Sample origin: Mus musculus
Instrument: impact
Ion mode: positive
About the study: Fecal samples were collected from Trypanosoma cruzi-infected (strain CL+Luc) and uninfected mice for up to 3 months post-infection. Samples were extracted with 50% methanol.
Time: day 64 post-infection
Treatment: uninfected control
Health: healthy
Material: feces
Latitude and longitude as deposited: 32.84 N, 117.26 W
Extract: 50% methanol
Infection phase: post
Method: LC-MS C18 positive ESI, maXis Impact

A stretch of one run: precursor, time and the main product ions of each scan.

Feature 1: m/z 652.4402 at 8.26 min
650.408,0.696 | 650.084,0.592 | 649.907,0.758 | 649.410,1.000 | 648.902,0.352 | 612.895,0.417 | 447.292,0.310 | 433.242,0.341 | 419.262,0.301 | 375.206,0.366 | 337.271,0.698 | 303.178,0.299 | 161.089,0.352 | 157.125,0.417 | 117.094,0.654 | 115.081,0.617 | 103.045,0.380 | 99.084,0.338

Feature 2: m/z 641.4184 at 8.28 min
641.418,1.000 | 621.384,0.024 | 612.918,0.033 | 612.417,0.045 | 563.345,0.025 | 505.303,0.031 | 447.297,0.025 | 447.258,0.039 | 389.252,0.026 | 389.217,0.031 | 371.241,0.015 | 331.210,0.018 | 331.176,0.022 | 313.201,0.018 | 233.179,0.015 | 175.137,0.030 | 117.095,0.066 | 117.060,0.020

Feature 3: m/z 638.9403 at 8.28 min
637.306,0.225 | 635.413,0.313 | 621.378,0.456 | 612.918,0.410 | 612.417,0.703 | 581.246,0.403 | 563.341,0.388 | 505.301,0.330 | 447.290,0.489 | 447.260,0.436 | 389.250,0.470 | 389.214,0.400 | 313.199,0.262 | 233.179,0.273 | 175.137,0.361 | 157.124,0.225 | 117.095,1.000 | 117.060,0.251

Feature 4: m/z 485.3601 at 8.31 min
485.360,1.000 | 483.381,0.123

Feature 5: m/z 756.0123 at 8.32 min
753.512,0.188 | 753.003,0.387 | 752.503,0.786 | 752.008,0.304 | 739.446,0.283 | 681.405,0.251 | 623.359,0.255 | 447.291,0.179 | 389.252,0.344 | 333.155,0.197 | 313.199,0.214 | 233.181,0.391 | 186.128,0.296 | 175.137,0.620 | 157.125,0.399 | 117.096,1.000 | 108.091,0.220 | 99.087,0.219

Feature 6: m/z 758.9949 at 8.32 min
758.995,1.000 | 739.445,0.034 | 681.402,0.038 | 623.363,0.050 | 505.337,0.036 | 449.237,0.045 | 447.291,0.047 | 391.196,0.030 | 389.252,0.058 | 313.200,0.036 | 215.148,0.034 | 186.128,0.059 | 175.138,0.078 | 157.126,0.036 | 157.109,0.030 | 117.096,0.096 | 115.081,0.034 | 87.050,0.031

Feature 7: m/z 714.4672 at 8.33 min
714.465,1.000 | 709.439,0.021 | 651.391,0.024 | 593.354,0.029 | 535.313,0.025 | 477.269,0.018 | 447.294,0.021 | 419.231,0.027 | 389.252,0.038 | 371.245,0.017 | 233.179,0.018 | 186.127,0.022 | 175.137,0.031 | 157.127,0.017 | 157.108,0.020 | 117.095,0.059 | 103.043,0.022 | 99.083,0.019

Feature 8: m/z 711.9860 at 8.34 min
709.434,0.213 | 685.458,0.172 | 651.391,0.295 | 593.346,0.287 | 535.304,0.212 | 477.267,0.247 | 447.291,0.214 | 419.226,0.268 | 389.249,0.300 | 361.188,0.232 | 313.201,0.252 | 233.178,0.464 | 175.136,0.618 | 157.125,0.267 | 117.095,1.000 | 103.043,0.238 | 99.084,0.165 | 87.050,0.156

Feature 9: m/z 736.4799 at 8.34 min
736.479,1.000 | 695.423,0.024 | 579.339,0.026 | 521.294,0.026 | 505.335,0.021 | 463.249,0.021 | 447.294,0.043 | 405.211,0.022 | 389.252,0.032 | 313.199,0.022 | 233.179,0.035 | 186.128,0.033 | 175.136,0.070 | 157.126,0.028 | 157.109,0.034 | 117.096,0.079 | 115.080,0.023 | 103.044,0.022

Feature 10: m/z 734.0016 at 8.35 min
730.992,0.304 | 730.495,0.547 | 637.380,0.367 | 579.338,0.407 | 463.251,0.319 | 447.296,0.495 | 405.213,0.383 | 389.250,0.445 | 331.211,0.305 | 306.281,0.393 | 233.178,0.552 | 186.128,0.521 | 175.137,0.768 | 157.127,0.335 | 117.096,1.000 | 115.081,0.349 | 103.045,0.281 | 99.086,0.505

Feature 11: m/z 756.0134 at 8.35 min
753.821,0.066 | 753.502,0.199 | 753.154,0.064 | 753.006,0.576 | 752.508,1.000 | 752.003,0.270 | 623.362,0.067 | 507.279,0.085 | 505.331,0.068 | 233.179,0.094 | 186.129,0.063 | 175.137,0.163 | 158.080,0.087 | 133.090,0.066 | 117.096,0.349 | 115.080,0.075 | 99.087,0.095 | 87.050,0.078

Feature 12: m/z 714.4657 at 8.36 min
714.466,1.000 | 709.430,0.032 | 651.391,0.035 | 593.349,0.032 | 535.310,0.021 | 477.266,0.025 | 447.293,0.023 | 419.227,0.024 | 389.253,0.031 | 361.184,0.015 | 331.209,0.017 | 313.200,0.015 | 233.177,0.032 | 186.128,0.019 | 175.136,0.045 | 157.108,0.025 | 117.095,0.043 | 103.043,0.017

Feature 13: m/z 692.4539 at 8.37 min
692.452,1.000 | 665.410,0.025 | 607.363,0.015 | 549.323,0.024 | 491.278,0.022 | 447.293,0.022 | 433.241,0.030 | 389.251,0.020 | 375.201,0.024 | 331.209,0.015 | 313.204,0.013 | 233.177,0.032 | 186.128,0.027 | 175.137,0.035 | 157.124,0.023 | 157.108,0.025 | 117.095,0.050 | 103.044,0.026

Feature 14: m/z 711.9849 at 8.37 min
709.446,0.658 | 708.790,0.367 | 708.473,0.410 | 651.393,0.503 | 593.351,0.395 | 535.308,0.395 | 477.265,0.312 | 447.296,0.329 | 419.225,0.369 | 389.254,0.265 | 361.187,0.455 | 331.213,0.280 | 233.177,0.456 | 186.128,0.284 | 175.137,0.994 | 157.126,0.334 | 117.096,1.000 | 103.044,0.513

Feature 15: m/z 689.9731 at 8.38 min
665.405,0.414 | 607.369,0.266 | 549.323,0.371 | 491.280,0.273 | 447.290,0.452 | 433.242,0.331 | 389.249,0.416 | 375.204,0.287 | 313.199,0.297 | 233.178,0.441 | 186.126,0.350 | 175.136,0.729 | 157.124,0.354 | 157.110,0.259 | 117.095,1.000 | 115.080,0.241 | 99.085,0.229 | 87.050,0.210

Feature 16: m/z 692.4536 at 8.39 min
692.453,1.000 | 665.415,0.027 | 607.366,0.021 | 549.322,0.033 | 491.282,0.033 | 447.298,0.031 | 433.242,0.034 | 389.254,0.031 | 375.199,0.021 | 331.212,0.019 | 313.202,0.020 | 233.177,0.023 | 186.129,0.019 | 175.137,0.044 | 161.085,0.021 | 157.108,0.021 | 117.095,0.039 | 103.044,0.021

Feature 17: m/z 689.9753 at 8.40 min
686.454,0.334 | 665.416,0.370 | 607.371,0.429 | 549.322,0.401 | 491.285,0.399 | 447.293,0.464 | 433.241,0.561 | 389.253,0.580 | 375.202,0.423 | 313.198,0.386 | 233.179,0.762 | 186.130,0.295 | 175.138,1.000 | 157.126,0.434 | 157.109,0.458 | 117.096,0.962 | 115.080,0.290 | 103.043,0.551

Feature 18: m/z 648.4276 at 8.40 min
648.428,1.000 | 646.463,0.110 | 646.091,0.176 | 645.753,0.167 | 645.464,0.273 | 645.423,0.203 | 613.419,0.137 | 612.918,0.386 | 612.417,0.417 | 586.725,0.068 | 586.401,0.062 | 519.326,0.062 | 505.337,0.057 | 389.251,0.068 | 233.177,0.062 | 175.140,0.088 | 131.075,0.059 | 117.097,0.082

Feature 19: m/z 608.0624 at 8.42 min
606.391,0.145 | 606.046,0.129 | 505.335,0.160 | 447.292,0.130 | 389.253,0.164 | 370.357,0.205 | 369.354,1.000 | 313.199,0.094 | 285.260,0.163 | 215.182,0.105 | 205.199,0.108 | 203.183,0.124 | 175.137,0.140 | 163.154,0.113 | 149.137,0.123 | 135.121,0.117 | 117.095,0.126 | 95.091,0.118

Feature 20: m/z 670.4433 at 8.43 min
670.441,1.000 | 641.434,0.032 | 621.384,0.025 | 563.343,0.031 | 505.302,0.020 | 447.291,0.026 | 447.259,0.018 | 389.258,0.021 | 389.219,0.025 | 371.238,0.020 | 313.201,0.021 | 233.178,0.026 | 175.136,0.034 | 157.128,0.026 | 157.108,0.020 | 117.095,0.060 | 117.060,0.038 | 115.080,0.021

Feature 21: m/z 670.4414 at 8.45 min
670.439,1.000 | 641.936,0.027 | 641.440,0.027 | 621.384,0.029 | 563.341,0.035 | 505.333,0.016 | 505.297,0.024 | 447.295,0.035 | 447.258,0.033 | 389.248,0.027 | 389.223,0.027 | 313.206,0.020 | 233.178,0.017 | 186.128,0.021 | 175.138,0.038 | 157.128,0.020 | 117.095,0.052 | 117.059,0.029

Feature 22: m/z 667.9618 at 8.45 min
665.759,0.364 | 665.437,0.783 | 665.098,1.000 | 664.760,0.667 | 641.936,0.413 | 641.439,0.594 | 621.388,0.344 | 447.294,0.340 | 447.255,0.393 | 389.253,0.346 | 389.217,0.426 | 331.176,0.313 | 313.203,0.355 | 233.178,0.314 | 175.137,0.721 | 157.124,0.310 | 117.096,0.907 | 117.060,0.487

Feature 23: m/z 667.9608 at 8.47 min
665.763,0.274 | 665.432,0.532 | 665.096,0.900 | 664.764,1.000 | 664.456,0.177 | 641.942,0.348 | 641.436,0.370 | 563.345,0.226 | 505.303,0.185 | 447.267,0.286 | 389.248,0.242 | 389.219,0.264 | 371.242,0.205 | 331.210,0.208 | 175.137,0.361 | 157.126,0.169 | 117.096,0.438 | 117.059,0.375

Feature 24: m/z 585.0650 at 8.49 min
583.388,0.478 | 583.032,0.382 | 553.312,0.467 | 506.342,0.489 | 505.339,0.482 | 495.285,0.519 | 447.299,1.000 | 437.236,0.375 | 433.266,0.368 | 389.248,0.651 | 371.243,0.379 | 346.202,0.434 | 331.211,0.434 | 313.198,0.574 | 186.129,0.434 | 133.091,0.625 | 117.096,0.621 | 108.092,0.408

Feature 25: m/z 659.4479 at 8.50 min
659.455,0.385 | 657.441,0.294 | 656.439,0.382 | 621.387,0.535 | 563.346,0.354 | 505.294,0.573 | 448.257,0.249 | 447.294,0.465 | 447.254,0.589 | 389.255,0.291 | 389.213,0.450 | 233.174,0.450 | 175.137,0.802 | 133.090,0.380 | 117.095,1.000 | 117.060,0.591 | 115.079,0.339 | 99.085,0.321

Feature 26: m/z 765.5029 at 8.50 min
765.500,1.000 | 753.457,0.035 | 695.418,0.035 | 637.383,0.029 | 579.337,0.034 | 521.292,0.035 | 463.253,0.027 | 447.292,0.039 | 389.248,0.026 | 347.169,0.027 | 233.178,0.033 | 186.128,0.035 | 175.137,0.053 | 157.127,0.033 | 157.109,0.030 | 117.096,0.087 | 103.044,0.028 | 99.086,0.032

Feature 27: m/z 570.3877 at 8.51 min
567.354,0.942 | 564.384,0.300 | 563.376,0.485 | 527.325,0.372 | 505.331,0.625 | 498.310,1.000 | 469.790,0.287 | 469.288,0.297 | 448.295,0.447 | 447.288,0.710 | 411.249,0.410 | 389.258,1.000 | 331.211,0.417 | 313.204,0.659 | 175.138,0.563 | 157.126,0.427 | 144.080,0.464 | 117.096,0.792

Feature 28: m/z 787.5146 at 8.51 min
787.513,1.000 | 739.450,0.034 | 681.402,0.038 | 623.358,0.038 | 565.323,0.034 | 449.238,0.027 | 447.294,0.049 | 391.196,0.046 | 389.251,0.039 | 233.179,0.052 | 186.129,0.046 | 175.138,0.082 | 157.127,0.030 | 133.091,0.032 | 117.096,0.096 | 115.079,0.029 | 99.085,0.049 | 87.049,0.035

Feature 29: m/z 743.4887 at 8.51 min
743.487,1.000 | 709.437,0.048 | 651.399,0.029 | 593.351,0.028 | 563.378,0.025 | 535.314,0.023 | 505.334,0.027 | 477.268,0.030 | 447.294,0.045 | 389.254,0.033 | 331.212,0.025 | 313.201,0.021 | 233.179,0.040 | 186.126,0.025 | 175.137,0.062 | 157.108,0.025 | 117.096,0.069 | 99.084,0.028

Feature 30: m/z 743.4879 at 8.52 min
743.487,1.000 | 709.434,0.035 | 651.392,0.024 | 593.355,0.030 | 505.337,0.024 | 477.267,0.031 | 447.293,0.047 | 419.228,0.023 | 389.255,0.048 | 361.184,0.025 | 313.200,0.024 | 233.180,0.044 | 186.128,0.033 | 175.137,0.058 | 157.127,0.031 | 157.108,0.027 | 117.096,0.081 | 103.044,0.026

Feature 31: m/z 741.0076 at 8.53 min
737.505,0.292 | 709.431,0.339 | 651.394,0.351 | 593.353,0.296 | 535.310,0.233 | 505.334,0.384 | 477.265,0.264 | 447.294,0.484 | 419.229,0.277 | 389.251,0.354 | 233.177,0.525 | 186.128,0.494 | 175.137,0.893 | 157.126,0.301 | 157.108,0.263 | 117.096,1.000 | 103.044,0.325 | 99.086,0.314

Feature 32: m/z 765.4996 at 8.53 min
765.501,1.000 | 753.459,0.033 | 695.412,0.038 | 637.379,0.038 | 579.334,0.030 | 521.291,0.024 | 505.337,0.038 | 447.293,0.042 | 405.208,0.024 | 389.251,0.038 | 313.203,0.032 | 233.177,0.034 | 186.127,0.041 | 175.138,0.080 | 157.108,0.026 | 117.096,0.088 | 103.044,0.024 | 99.087,0.023

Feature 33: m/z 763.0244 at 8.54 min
760.010,0.458 | 759.510,0.889 | 759.005,0.370 | 753.465,0.404 | 695.420,0.395 | 637.381,0.374 | 579.335,0.381 | 505.336,0.351 | 447.293,0.626 | 389.252,0.405 | 313.203,0.361 | 233.177,0.879 | 186.128,0.389 | 175.138,0.985 | 157.126,0.503 | 157.109,0.455 | 117.095,1.000 | 115.079,0.405

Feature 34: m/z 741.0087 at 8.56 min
737.501,0.766 | 709.438,0.448 | 651.394,0.365 | 593.351,0.359 | 505.333,0.484 | 477.271,0.365 | 447.294,0.347 | 419.226,0.326 | 389.256,0.429 | 361.185,0.295 | 331.214,0.328 | 233.179,0.417 | 186.128,0.533 | 175.138,0.902 | 157.126,0.549 | 117.096,1.000 | 115.080,0.292 | 103.044,0.310

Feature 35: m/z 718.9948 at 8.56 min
665.411,0.401 | 607.370,0.235 | 549.324,0.327 | 505.337,0.252 | 491.285,0.279 | 447.293,0.308 | 433.240,0.368 | 389.255,0.271 | 375.201,0.296 | 233.177,0.321 | 186.128,0.304 | 175.137,0.749 | 161.085,0.312 | 157.126,0.319 | 157.108,0.274 | 117.096,1.000 | 115.080,0.223 | 103.043,0.365

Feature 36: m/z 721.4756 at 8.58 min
721.474,1.000 | 665.411,0.042 | 607.365,0.026 | 549.327,0.023 | 505.337,0.023 | 491.282,0.031 | 447.296,0.037 | 433.245,0.043 | 389.253,0.038 | 375.200,0.022 | 233.177,0.021 | 186.128,0.043 | 175.137,0.059 | 157.126,0.021 | 157.109,0.022 | 117.096,0.065 | 103.044,0.028 | 99.086,0.018

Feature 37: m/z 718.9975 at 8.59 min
715.492,0.292 | 692.474,0.274 | 665.410,0.408 | 607.367,0.395 | 549.325,0.460 | 505.338,0.311 | 491.285,0.365 | 447.298,0.541 | 433.242,0.509 | 389.253,0.549 | 375.206,0.283 | 233.179,0.441 | 175.137,0.829 | 157.127,0.475 | 157.108,0.292 | 117.096,1.000 | 115.081,0.268 | 103.043,0.386

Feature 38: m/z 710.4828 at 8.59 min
708.466,0.704 | 707.963,0.583 | 707.464,0.694 | 665.407,0.571 | 607.368,0.569 | 549.325,0.625 | 491.285,0.833 | 433.245,0.649 | 375.203,0.501 | 233.178,0.392 | 175.138,1.000 | 157.126,0.965 | 133.089,0.448 | 117.096,0.889 | 115.081,0.526 | 103.044,0.874 | 99.085,0.528 | 87.049,0.409

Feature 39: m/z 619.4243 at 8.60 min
617.401,0.278 | 597.346,0.430 | 563.381,0.441 | 539.305,0.355 | 513.320,0.245 | 505.338,0.597 | 447.300,0.774 | 389.251,0.504 | 313.202,0.511 | 233.175,0.255 | 177.118,0.247 | 175.136,0.759 | 157.126,0.283 | 133.089,0.342 | 117.096,1.000 | 115.081,0.620 | 99.085,0.456 | 87.050,0.390

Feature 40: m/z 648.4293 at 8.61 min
648.425,1.000 | 646.471,0.049 | 645.467,0.124 | 645.414,0.101 | 645.077,0.090 | 613.415,0.069 | 612.918,0.225 | 612.415,0.384 | 563.380,0.049 | 447.293,0.126 | 389.253,0.120 | 337.245,0.054 | 331.213,0.052 | 313.200,0.063 | 175.136,0.107 | 117.096,0.148 | 115.079,0.050 | 81.038,0.050

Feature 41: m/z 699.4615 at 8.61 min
699.460,1.000 | 679.429,0.046 | 621.389,0.024 | 563.344,0.026 | 505.330,0.028 | 505.303,0.025 | 447.292,0.026 | 447.259,0.055 | 389.252,0.043 | 389.216,0.024 | 233.180,0.028 | 186.129,0.024 | 175.137,0.050 | 157.128,0.032 | 157.107,0.029 | 117.096,0.064 | 117.059,0.026 | 99.086,0.023

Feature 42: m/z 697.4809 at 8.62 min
679.427,0.327 | 670.953,0.272 | 670.460,0.302 | 563.348,0.249 | 505.336,0.318 | 505.304,0.310 | 447.294,0.382 | 447.258,0.495 | 389.253,0.430 | 389.219,0.436 | 233.178,0.354 | 177.117,0.264 | 175.137,1.000 | 157.125,0.471 | 133.090,0.487 | 117.095,0.910 | 115.080,0.515 | 99.085,0.391

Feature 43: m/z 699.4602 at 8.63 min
699.460,1.000 | 679.424,0.023 | 670.963,0.024 | 621.393,0.027 | 563.349,0.024 | 505.326,0.033 | 505.304,0.029 | 447.289,0.028 | 447.259,0.034 | 389.250,0.035 | 389.218,0.037 | 313.199,0.029 | 233.178,0.033 | 175.136,0.043 | 157.126,0.029 | 117.096,0.071 | 117.060,0.033 | 115.079,0.023

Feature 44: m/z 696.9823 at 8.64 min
679.427,0.285 | 670.965,0.252 | 670.457,0.234 | 621.383,0.326 | 563.344,0.292 | 505.299,0.418 | 447.265,0.438 | 389.251,0.389 | 389.219,0.336 | 331.215,0.223 | 331.175,0.208 | 233.179,0.334 | 186.126,0.248 | 175.138,0.683 | 157.125,0.359 | 157.108,0.257 | 117.096,1.000 | 115.080,0.320

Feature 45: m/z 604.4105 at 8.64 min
601.058,0.399 | 563.372,0.470 | 505.331,0.833 | 495.279,0.547 | 447.296,1.000 | 437.237,0.528 | 433.268,0.377 | 404.238,0.441 | 390.254,0.358 | 389.252,0.737 | 331.213,0.394 | 313.202,0.548 | 233.178,0.480 | 177.118,0.467 | 175.136,0.703 | 133.093,0.484 | 117.094,0.778 | 89.064,0.492

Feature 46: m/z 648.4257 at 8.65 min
648.427,1.000 | 646.477,0.052 | 646.092,0.064 | 645.742,0.108 | 645.469,0.062 | 645.415,0.199 | 645.084,0.254 | 644.752,0.047 | 631.736,0.049 | 613.415,0.075 | 612.921,0.250 | 612.415,0.278 | 519.317,0.048 | 447.294,0.056 | 389.251,0.048 | 175.134,0.065 | 133.092,0.050 | 117.095,0.148

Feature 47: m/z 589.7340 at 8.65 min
587.548,0.434 | 567.336,0.503 | 563.379,0.532 | 505.332,0.550 | 447.293,0.827 | 440.272,0.325 | 411.250,0.394 | 393.210,0.415 | 389.254,0.800 | 371.243,0.353 | 331.210,0.404 | 313.200,0.609 | 233.178,0.366 | 186.129,0.304 | 175.136,0.710 | 133.090,0.564 | 117.096,1.000 | 99.084,0.382

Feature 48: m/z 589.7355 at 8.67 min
567.341,0.340 | 563.377,0.653 | 509.297,0.286 | 505.336,0.691 | 469.793,0.286 | 451.250,0.290 | 447.292,1.000 | 411.243,0.298 | 393.211,0.645 | 389.253,0.923 | 371.241,0.357 | 313.204,0.340 | 233.181,0.298 | 177.116,0.316 | 175.135,0.588 | 157.125,0.283 | 133.090,0.322 | 117.094,0.710

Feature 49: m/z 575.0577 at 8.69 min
573.363,0.233 | 563.378,0.396 | 523.317,0.258 | 505.331,0.562 | 465.267,0.209 | 447.292,0.675 | 418.253,0.247 | 389.252,0.759 | 371.237,0.235 | 349.181,0.249 | 331.209,0.249 | 313.201,0.359 | 233.178,0.199 | 177.116,0.232 | 175.136,0.426 | 133.090,0.457 | 117.096,1.000 | 89.067,0.204

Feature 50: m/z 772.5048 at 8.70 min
772.505,1.000 | 767.479,0.036 | 709.432,0.041 | 651.389,0.033 | 593.348,0.034 | 505.334,0.032 | 477.266,0.025 | 447.294,0.041 | 419.225,0.034 | 389.251,0.048 | 313.201,0.021 | 233.178,0.032 | 215.148,0.023 | 186.126,0.032 | 175.136,0.050 | 157.125,0.026 | 157.109,0.032 | 117.096,0.067

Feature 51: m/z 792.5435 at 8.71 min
753.456,0.383 | 695.417,0.448 | 637.375,0.272 | 579.334,0.285 | 563.378,0.291 | 521.294,0.324 | 505.337,0.396 | 447.290,0.464 | 405.210,0.251 | 389.255,0.529 | 233.179,0.538 | 186.127,0.466 | 175.137,0.763 | 157.127,0.447 | 157.108,0.337 | 117.096,1.000 | 115.080,0.426 | 103.044,0.341

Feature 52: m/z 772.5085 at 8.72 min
772.509,1.000 | 767.480,0.038 | 709.438,0.033 | 651.393,0.030 | 593.355,0.025 | 535.312,0.027 | 505.336,0.035 | 477.269,0.023 | 447.294,0.034 | 419.225,0.027 | 389.252,0.032 | 361.185,0.024 | 331.214,0.022 | 233.177,0.031 | 186.129,0.026 | 175.138,0.055 | 157.126,0.037 | 117.096,0.068

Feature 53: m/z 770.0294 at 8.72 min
768.486,0.287 | 767.477,0.436 | 709.435,0.436 | 651.395,0.429 | 593.354,0.334 | 535.313,0.263 | 477.269,0.323 | 447.297,0.370 | 419.231,0.338 | 389.254,0.484 | 233.179,0.514 | 175.137,0.954 | 157.126,0.566 | 157.108,0.255 | 117.096,1.000 | 115.080,0.304 | 103.045,0.294 | 99.085,0.312

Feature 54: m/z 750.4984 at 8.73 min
750.495,1.000 | 748.494,0.027 | 748.154,0.080 | 747.819,0.079 | 747.484,0.074 | 723.452,0.026 | 665.408,0.031 | 607.368,0.031 | 549.327,0.038 | 491.283,0.031 | 447.296,0.034 | 433.241,0.043 | 389.254,0.044 | 313.201,0.024 | 186.130,0.039 | 175.137,0.056 | 117.097,0.054 | 103.044,0.037

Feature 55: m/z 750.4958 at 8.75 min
750.496,1.000 | 748.496,0.031 | 748.157,0.067 | 747.822,0.082 | 747.486,0.078 | 723.452,0.025 | 665.409,0.040 | 607.370,0.034 | 549.325,0.027 | 505.334,0.025 | 491.284,0.035 | 447.296,0.030 | 389.252,0.039 | 186.130,0.028 | 175.137,0.042 | 157.126,0.028 | 157.109,0.027 | 117.096,0.056

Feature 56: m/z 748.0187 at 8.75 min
745.848,0.292 | 745.516,0.751 | 745.183,1.000 | 744.847,0.829 | 723.444,0.268 | 607.367,0.239 | 549.324,0.205 | 447.295,0.334 | 433.247,0.225 | 389.253,0.360 | 291.218,0.214 | 233.179,0.384 | 186.127,0.389 | 175.137,0.548 | 157.126,0.290 | 117.096,0.739 | 115.081,0.228 | 99.085,0.238

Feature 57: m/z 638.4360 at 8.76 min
635.746,0.189 | 635.414,0.317 | 635.076,0.227 | 621.410,0.214 | 597.345,0.186 | 505.337,0.373 | 447.295,0.448 | 433.286,0.182 | 433.256,0.183 | 429.286,0.225 | 389.256,0.336 | 177.117,0.369 | 175.137,0.500 | 133.090,0.503 | 117.096,1.000 | 115.080,0.229 | 99.086,0.241 | 89.066,0.330

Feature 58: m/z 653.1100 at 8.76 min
650.415,0.372 | 650.089,0.446 | 649.749,0.431 | 641.370,0.343 | 621.421,0.486 | 563.378,0.542 | 525.285,0.270 | 506.331,0.285 | 505.336,0.444 | 447.295,0.583 | 389.255,0.405 | 233.180,0.317 | 177.118,0.296 | 175.137,0.866 | 133.090,0.589 | 117.096,1.000 | 89.065,0.399 | 87.051,0.343

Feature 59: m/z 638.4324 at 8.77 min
635.405,0.305 | 621.417,0.312 | 597.346,0.299 | 563.374,0.454 | 505.333,0.461 | 447.295,0.801 | 389.253,0.827 | 331.212,0.322 | 313.202,0.305 | 177.117,0.291 | 175.139,0.578 | 166.093,0.314 | 157.125,0.382 | 133.090,0.430 | 117.095,1.000 | 115.080,0.357 | 89.065,0.417 | 87.049,0.371

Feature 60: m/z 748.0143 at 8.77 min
746.185,0.151 | 745.850,0.282 | 745.513,0.629 | 745.180,1.000 | 744.846,0.643 | 744.506,0.173 | 723.454,0.154 | 607.369,0.151 | 491.282,0.147 | 447.297,0.230 | 433.241,0.202 | 375.201,0.159 | 331.210,0.146 | 233.179,0.168 | 175.137,0.328 | 157.126,0.281 | 117.095,0.584 | 115.079,0.187

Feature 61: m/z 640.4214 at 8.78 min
640.419,1.000 | 621.418,0.071 | 597.345,0.098 | 563.376,0.064 | 505.335,0.092 | 484.294,0.071 | 481.259,0.062 | 447.292,0.125 | 389.255,0.131 | 331.211,0.052 | 177.116,0.047 | 175.138,0.067 | 157.125,0.062 | 157.108,0.054 | 144.080,0.054 | 133.090,0.052 | 117.096,0.089 | 99.085,0.060

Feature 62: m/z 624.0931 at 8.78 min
622.027,1.000 | 621.420,0.360 | 607.400,0.216 | 563.376,0.406 | 549.351,0.229 | 505.335,0.335 | 495.277,0.288 | 448.293,0.209 | 447.291,0.542 | 437.242,0.238 | 389.254,0.306 | 371.240,0.220 | 177.117,0.243 | 175.136,0.726 | 133.090,0.348 | 117.095,0.774 | 115.081,0.288 | 89.065,0.348

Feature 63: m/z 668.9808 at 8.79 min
622.425,0.236 | 621.416,0.455 | 564.376,0.233 | 563.377,0.688 | 506.340,0.246 | 505.336,0.717 | 448.298,0.193 | 447.295,1.000 | 389.252,0.715 | 331.211,0.330 | 313.200,0.289 | 233.178,0.400 | 175.136,0.551 | 157.125,0.256 | 157.108,0.236 | 117.096,0.867 | 115.081,0.215 | 99.086,0.301

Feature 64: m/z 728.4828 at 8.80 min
728.482,1.000 | 703.797,0.022 | 699.481,0.030 | 679.436,0.026 | 621.383,0.029 | 563.346,0.045 | 505.321,0.034 | 447.295,0.032 | 447.263,0.028 | 389.254,0.043 | 389.219,0.033 | 175.137,0.072 | 157.126,0.037 | 157.109,0.027 | 117.096,0.072 | 117.059,0.035 | 115.082,0.023 | 99.085,0.038

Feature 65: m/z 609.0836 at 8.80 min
606.390,0.350 | 606.057,0.526 | 579.369,0.394 | 563.385,0.434 | 505.336,0.522 | 447.291,0.930 | 393.213,0.354 | 389.254,0.786 | 233.180,0.373 | 177.116,0.383 | 175.137,0.930 | 157.127,0.334 | 133.091,0.599 | 117.095,1.000 | 115.080,0.348 | 99.086,0.354 | 89.064,0.455 | 87.050,0.340

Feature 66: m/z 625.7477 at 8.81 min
625.744,1.000 | 621.418,0.048 | 611.365,0.063 | 563.380,0.072 | 549.351,0.050 | 505.335,0.113 | 462.284,0.052 | 447.295,0.122 | 437.238,0.057 | 433.260,0.050 | 389.252,0.143 | 313.200,0.055 | 175.137,0.107 | 133.091,0.064 | 117.096,0.139 | 115.080,0.051 | 99.085,0.049 | 89.066,0.045

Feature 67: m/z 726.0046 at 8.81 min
704.131,0.244 | 679.431,0.298 | 621.391,0.305 | 563.339,0.309 | 505.337,0.309 | 505.294,0.267 | 447.289,0.437 | 447.263,0.447 | 389.253,0.389 | 389.219,0.358 | 233.177,0.345 | 186.129,0.391 | 175.136,0.942 | 157.127,0.352 | 157.109,0.304 | 117.095,1.000 | 99.086,0.389 | 87.050,0.241

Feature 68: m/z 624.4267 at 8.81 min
622.028,0.902 | 621.418,0.704 | 611.366,0.767 | 563.380,0.718 | 553.324,0.391 | 520.330,0.319 | 505.337,0.710 | 495.278,0.329 | 491.305,0.339 | 447.294,1.000 | 437.240,0.542 | 433.267,0.341 | 389.254,0.902 | 313.198,0.323 | 233.178,0.355 | 175.138,0.765 | 133.092,0.542 | 117.096,0.828

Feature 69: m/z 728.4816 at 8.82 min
728.481,1.000 | 699.480,0.024 | 679.425,0.031 | 621.391,0.032 | 563.346,0.026 | 505.306,0.033 | 447.293,0.045 | 447.259,0.036 | 389.254,0.046 | 389.216,0.029 | 233.179,0.027 | 186.127,0.028 | 175.137,0.053 | 157.125,0.024 | 117.096,0.061 | 117.058,0.023 | 115.079,0.021 | 99.085,0.022

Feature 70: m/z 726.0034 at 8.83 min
699.481,0.274 | 679.422,0.430 | 621.381,0.441 | 563.347,0.477 | 505.336,0.417 | 505.300,0.485 | 447.291,0.610 | 447.263,0.536 | 389.253,0.620 | 389.220,0.374 | 233.180,0.599 | 186.130,0.374 | 175.138,0.964 | 157.125,0.271 | 117.096,1.000 | 117.060,0.619 | 115.081,0.332 | 99.086,0.339

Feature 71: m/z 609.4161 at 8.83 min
567.339,0.579 | 563.380,0.699 | 509.289,0.403 | 505.334,0.734 | 451.255,0.465 | 448.300,0.430 | 447.293,0.992 | 440.267,0.417 | 393.211,0.642 | 389.251,0.965 | 331.211,0.609 | 313.201,0.525 | 233.178,0.514 | 177.114,0.364 | 175.137,0.644 | 166.096,0.379 | 133.090,0.458 | 117.097,1.000

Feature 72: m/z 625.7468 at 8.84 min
625.746,1.000 | 622.025,0.047 | 621.414,0.076 | 611.368,0.103 | 563.375,0.072 | 553.326,0.068 | 549.348,0.061 | 505.336,0.095 | 491.309,0.046 | 462.285,0.089 | 448.300,0.054 | 447.295,0.164 | 437.238,0.090 | 389.252,0.125 | 313.204,0.060 | 233.177,0.057 | 175.136,0.090 | 117.096,0.151

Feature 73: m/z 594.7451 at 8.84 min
581.350,0.274 | 563.374,0.252 | 506.337,0.277 | 505.336,0.467 | 447.294,0.840 | 407.230,0.355 | 389.254,1.000 | 371.240,0.331 | 363.166,0.229 | 349.184,0.349 | 331.210,0.328 | 313.203,0.343 | 233.179,0.325 | 177.117,0.314 | 175.138,0.476 | 133.091,0.349 | 117.096,0.643 | 99.084,0.285

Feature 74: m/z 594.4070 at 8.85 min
581.349,0.551 | 563.379,0.456 | 505.333,0.704 | 448.295,0.285 | 447.291,1.000 | 418.254,0.308 | 407.230,0.332 | 389.250,0.787 | 371.244,0.285 | 349.186,0.446 | 331.210,0.357 | 313.200,0.345 | 233.181,0.368 | 175.138,0.495 | 117.096,0.947 | 115.081,0.494 | 99.086,0.378 | 89.066,0.278
